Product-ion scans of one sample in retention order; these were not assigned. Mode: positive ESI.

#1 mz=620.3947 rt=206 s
major [over 50%]:
540.006
moderate [15 to 50%]:
477.989 558.017 475.994 393.970 455.987 415.972
minor [up to 15%]:
413.977 331.954 541.008 351.958 289.943 457.983 395.964 478.989 353.956 291.939 329.957 290.929

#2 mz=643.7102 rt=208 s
major [over 50%]:
177.112 133.085 602.021
moderate [15 to 50%]:
89.062 221.136 166.093 283.179 144.077 603.027 210.117 188.103 637.970 178.110 437.238
minor [up to 15%]:
232.128 262.126 287.150 160.050 375.200 601.974 240.116 582.015

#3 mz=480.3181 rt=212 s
major [over 50%]:
382.347
moderate [15 to 50%]:
383.344
minor [up to 15%]:
384.352 340.230 265.161 280.126 373.094 297.158 256.120 235.024 133.970 210.090 159.059 477.306 345.123 382.260 201.034 124.050 105.068 340.184 361.117 289.937 121.097 168.104 266.119 456.160 231.083 253.157

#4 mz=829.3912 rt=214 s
major [over 50%]:
250.154
moderate [15 to 50%]:
356.200 251.161 310.188 338.187
minor [up to 15%]:
146.062 265.132 474.195 488.192 294.183 293.124 723.332 163.035 209.080 312.201 599.143 725.347 825.860 813.818 602.019 322.110 226.107 301.145 411.788 218.095 272.180 355.135 184.143

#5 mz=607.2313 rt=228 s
major [over 50%]:
315.052
moderate [15 to 50%]:
316.053 168.102
minor [up to 15%]:
464.210 465.223 293.189 589.302 448.254 299.137 180.103 392.193 573.345 126.090 481.131 420.132 466.237

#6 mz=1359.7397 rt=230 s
major [over 50%]:
437.306 455.315
moderate [15 to 50%]:
235.134 481.292 453.300 438.308 391.298 201.163 187.148 203.179 435.289 409.309 419.295 456.320 499.303 465.301 483.308
minor [up to 15%]:
471.310 439.318 454.305 247.170 953.616 955.622 451.286 189.162 191.177 482.298 469.297

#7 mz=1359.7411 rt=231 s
major [over 50%]:
437.305 455.316
moderate [15 to 50%]:
235.133 453.300 187.148 481.296 391.301 438.309 203.181 201.165 419.293 435.287 409.312 439.319 456.319 191.181 483.311 173.132 465.298
minor [up to 15%]:
451.286 499.309 247.171 482.297 191.143 189.163 471.315 454.305 407.298

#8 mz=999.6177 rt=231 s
major [over 50%]:
437.305 187.147 235.133 201.162 391.299 455.315
moderate [15 to 50%]:
203.180 481.295 435.295 438.310 191.179 453.298 419.295 189.164 173.130 409.315 175.148 247.167 451.277 185.131 482.298 393.313 203.108 439.322 456.324 483.307
minor [up to 15%]:
163.149 236.136

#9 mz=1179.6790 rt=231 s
major [over 50%]:
437.307 455.316 481.290 453.299
moderate [15 to 50%]:
391.301 187.148 409.311 456.321 471.307 419.295 438.311 201.166 235.132 435.289 451.286 499.305 454.301 175.150 247.170 473.331 392.301 482.294
minor [up to 15%]:
199.148 472.314 393.309 191.147 185.137 233.154

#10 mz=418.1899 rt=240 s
major [over 50%]:
244.096 289.130
moderate [15 to 50%]:
130.065 245.099
minor [up to 15%]:
290.134 251.178 287.118

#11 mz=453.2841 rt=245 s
major [over 50%]:
453.281
moderate [15 to 50%]:
351.251
minor [up to 15%]:
173.132 180.109 131.084 192.080 434.154 145.108 123.047 393.244 147.120 416.146 241.201 417.161 328.064 375.247 161.134 352.252 105.070 207.174 351.220 213.158 95.081 298.124 299.145 309.118 267.059 370.149

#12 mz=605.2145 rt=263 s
major [over 50%]:
480.130
moderate [15 to 50%]:
481.134 315.051
minor [up to 15%]:
479.116 406.099

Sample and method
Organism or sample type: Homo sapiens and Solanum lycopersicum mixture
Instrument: maXis
Study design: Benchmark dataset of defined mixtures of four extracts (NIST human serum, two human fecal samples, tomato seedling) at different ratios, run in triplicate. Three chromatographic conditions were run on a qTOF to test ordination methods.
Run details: serum percent: 20; material: mixture of human serum (NIST SRM 1950), human fecal extracts and tomato seedling extract; extract: 70/30 methanol/water, SPE Oasis HLB
Dataset: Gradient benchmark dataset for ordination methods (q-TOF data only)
